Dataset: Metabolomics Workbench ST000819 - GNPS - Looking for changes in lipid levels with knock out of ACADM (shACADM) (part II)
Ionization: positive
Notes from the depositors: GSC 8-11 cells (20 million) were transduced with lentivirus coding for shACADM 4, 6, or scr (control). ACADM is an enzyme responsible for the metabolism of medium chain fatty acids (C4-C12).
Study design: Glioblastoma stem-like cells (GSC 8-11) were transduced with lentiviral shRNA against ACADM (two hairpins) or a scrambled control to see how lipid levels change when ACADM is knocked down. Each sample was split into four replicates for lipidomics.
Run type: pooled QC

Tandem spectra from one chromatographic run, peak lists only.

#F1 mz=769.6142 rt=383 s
579.5323 17
580.5344 100
752.5481 10

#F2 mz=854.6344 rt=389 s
184.0726 12
767.5718 9
796.5817 100
854.6273 50

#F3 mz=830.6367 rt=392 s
184.0730 20
219.1741 4
743.5755 8
771.4931 3
772.5803 100
810.6088 3
813.5553 8

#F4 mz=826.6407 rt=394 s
184.0720 23
766.5858 7
768.5860 100
826.6343 88

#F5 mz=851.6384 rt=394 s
184.0732 40
185.0736 5
186.0843 8
552.4891 11
668.5850 4
762.5898 13
763.5897 5
763.6093 6
764.5698 18
764.5880 22
768.5849 53
768.6349 5
783.5662 16
792.5859 5
793.5471 3
793.5891 68
851.6375 100

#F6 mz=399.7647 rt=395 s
163.0167 6
295.1922 19
321.2088 100
322.2032 5
399.7697 28

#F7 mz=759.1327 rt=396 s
125.0009 3
184.0734 100
185.0767 17

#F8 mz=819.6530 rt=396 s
184.0735 25
185.0770 3
760.5782 10
761.5856 100

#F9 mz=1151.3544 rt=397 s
184.0710 5
723.4949 6
760.5800 86
761.5840 4
782.5605 100
783.5629 3
1151.3611 33

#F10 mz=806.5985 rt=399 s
184.0729 22
747.5400 2
748.5804 4
760.5785 22
761.5807 20
806.5911 100

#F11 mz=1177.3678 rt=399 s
184.0733 10
760.5815 100
761.5770 5
782.5619 14
783.5580 5
784.5725 4
786.5977 18
808.5633 8
808.5939 11
810.6021 3
834.5983 46
835.6013 3
1177.3563 52

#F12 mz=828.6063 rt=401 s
184.0736 14
769.5082 1
770.5999 18
772.5814 1
828.6084 100
